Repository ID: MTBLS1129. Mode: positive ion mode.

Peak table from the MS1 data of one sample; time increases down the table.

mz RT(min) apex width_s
198.185 0.04 2.3e4 18
218.151 0.04 1.4e4 2
195.960 0.05 3.9e3 15
230.893 0.05 3.3e3 3
199.188 0.08 3.1e3 17
216.089 0.09 2.8e3 2
199.192 0.12 3.2e3 3
218.151 0.12 1.4e4 5
129.979 0.13 3.4e3 6
307.907 0.13 3.1e3 7
241.979 0.13 3.5e3 13
218.154 0.14 1.4e4 8
237.077 0.14 3.7e3 3
339.073 0.18 2.7e3 14
216.086 0.19 2.9e3 11
146.975 0.19 2.8e3 9
307.908 0.20 2.9e3 6
218.151 0.21 1.4e4 4
220.166 0.21 3.6e3 3
208.944 0.23 3.8e3 9
231.907 0.23 4.6e3 4
145.001 0.23 3.3e3 10
230.889 0.24 2.7e3 3
274.968 0.25 3.6e3 4
297.118 0.26 1.8e4 1
301.114 0.26 8.7e3 1
296.121 0.26 3.2e3 1
139.987 0.26 1.7e4 2
303.112 0.26 6.5e3 1
322.141 0.26 6.2e3 2
98.961 0.26 5.0e3 2
299.114 0.26 3.8e3 1
293.122 0.27 1.0e4 3
271.920 0.27 3.6e3 10
85.088 0.27 3.7e3 2
271.916 0.27 3.7e3 3
259.143 0.30 1.3e4 2
307.145 0.30 7.1e3 2
215.225 0.30 5.4e3 2
257.131 0.30 3.9e3 3
204.046 0.30 2.9e3 8
225.988 0.30 2.2e4 2
187.057 0.30 2.0e4 2
305.152 0.30 1.8e4 3
232.930 0.30 7.7e3 17
168.566 0.30 7.7e3 2
274.968 0.30 7.5e3 2
126.998 0.30 6.8e3 2
186.634 0.30 5.9e3 2
168.025 0.30 5.6e3 2
145.008 0.30 5.5e3 1
186.037 0.30 3.4e3 2
177.571 0.30 3.1e3 2
301.039 0.31 1.8e4 1
169.046 0.31 1.7e4 2
146.031 0.31 1.2e4 2
178.122 0.31 1.1e4 2
244.168 0.31 1.0e4 2
182.963 0.31 1.0e4 1
323.094 0.31 9.7e3 2
124.041 0.31 7.9e3 2
125.038 0.31 7.6e3 2
300.079 0.31 7.0e3 2
256.954 0.31 6.4e3 2
341.103 0.31 5.9e3 2
159.561 0.31 5.8e3 2
302.039 0.31 5.4e3 1
199.613 0.31 5.4e3 2
195.993 0.31 4.9e3 1
239.035 0.31 4.4e3 2
230.889 0.31 4.0e3 2
83.014 0.31 3.7e3 2
328.901 0.31 3.4e3 2
246.238 0.31 3.1e3 2
216.953 0.31 1.6e4 3
109.075 0.31 6.8e3 2
126.101 0.31 6.1e3 2
372.263 0.31 5.4e3 2
73.531 0.31 5.0e3 2
171.149 0.31 3.4e3 3
84.080 0.32 1.5e4 1
299.045 0.32 1.2e4 1
185.116 0.32 3.2e3 2
236.907 0.32 1.7e4 1
218.154 0.32 7.2e3 2
578.942 0.33 2.1e4 1
456.846 0.33 1.5e4 1
562.968 0.33 1.4e4 1
510.955 0.33 1.4e4 1
322.869 0.33 1.4e4 1
440.871 0.33 1.3e4 1
472.822 0.33 1.2e4 1
291.014 0.33 1.0e4 1
540.812 0.33 9.2e3 1
524.837 0.33 8.1e3 1
189.159 0.33 8.0e3 2
338.846 0.33 7.7e3 1
188.175 0.33 7.6e3 2
388.859 0.33 6.9e3 1
327.054 0.33 6.5e3 1
592.823 0.33 6.2e3 1
361.002 0.33 6.0e3 1
646.931 0.33 4.8e3 2
200.041 0.33 4.5e3 1
209.049 0.33 4.2e3 1
812.765 0.33 3.3e3 1
512.954 0.33 3.1e3 1
614.816 0.33 2.1e4 1
714.754 0.33 2.1e4 1
231.988 0.33 2.0e4 1
480.840 0.33 2.0e4 1
698.781 0.33 1.9e4 1
124.922 0.33 1.8e4 1
260.899 0.33 1.6e4 1
428.823 0.33 1.6e4 1
292.847 0.33 1.6e4 1
766.769 0.33 1.4e4 1
530.855 0.33 1.3e4 1
730.727 0.33 1.2e4 1
682.806 0.33 1.2e4 1
866.699 0.33 1.2e4 1
192.912 0.33 1.0e4 1
648.766 0.33 9.0e3 1
106.950 0.33 7.8e3 2
716.754 0.33 6.7e3 1
360.836 0.33 6.4e3 1
464.865 0.33 5.6e3 1
528.762 0.33 5.6e3 1
376.975 0.33 5.1e3 1
608.796 0.33 4.8e3 2
367.963 0.33 4.3e3 1
387.009 0.34 9.2e3 1
523.841 0.34 5.9e3 1
197.101 0.34 3.7e3 2
255.896 0.34 2.3e4 1
213.075 0.34 9.3e3 2
291.976 0.34 8.3e3 1
214.851 0.34 7.2e3 1
198.879 0.34 4.9e3 2
180.904 0.35 1.9e4 1
203.933 0.35 8.6e3 1
217.937 0.35 5.7e3 2
164.929 0.35 4.4e3 1
156.078 0.35 1.8e4 2
185.959 0.35 1.5e4 2
158.092 0.35 1.5e4 1
110.071 0.35 1.4e4 2
348.934 0.35 1.3e4 1
169.986 0.35 1.2e4 1
369.030 0.35 9.5e3 1
162.957 0.35 8.8e3 2
189.135 0.35 6.3e3 1
341.990 0.35 5.8e3 2
353.055 0.35 5.7e3 1
399.147 0.35 4.9e3 1
137.070 0.35 4.7e3 2
385.003 0.35 4.6e3 1
169.058 0.35 4.0e3 1
588.858 0.35 3.2e3 1
170.094 0.35 3.1e3 1
500.873 0.35 3.0e3 1
289.947 0.35 2.9e3 2
631.882 0.35 2.8e3 1
326.978 0.35 2.8e3 1
151.045 0.35 2.7e3 2
305.920 0.36 9.1e3 2
321.895 0.36 8.7e3 2
320.976 0.36 8.5e3 2
124.999 0.36 8.4e3 1
331.201 0.36 6.0e3 2
304.162 0.36 3.9e3 3
305.004 0.36 3.9e3 2
326.015 0.36 3.8e3 2
174.896 0.36 3.1e3 3
453.939 0.36 3.1e3 2
278.884 0.36 2.8e3 3
159.076 0.36 2.1e4 2
283.020 0.36 2.0e4 2
511.102 0.36 1.7e4 2
298.995 0.36 1.5e4 2
126.022 0.36 1.5e4 1
527.077 0.36 1.3e4 1
84.044 0.36 1.2e4 2
253.007 0.36 1.1e4 2
290.967 0.36 6.5e3 2
336.951 0.36 5.3e3 2
102.054 0.36 4.3e3 1
306.939 0.36 4.2e3 2
324.051 0.36 4.1e3 2
221.187 0.36 3.5e3 1
414.816 0.36 3.2e3 3
241.032 0.36 2.9e3 2
419.862 0.36 2.9e3 2
533.082 0.36 2.8e3 2
430.790 0.36 2.7e3 2
344.088 0.37 5.9e3 3
315.204 0.37 5.2e3 3
414.976 0.37 4.5e3 5
268.982 0.37 4.5e3 3
80.973 0.37 4.1e3 2
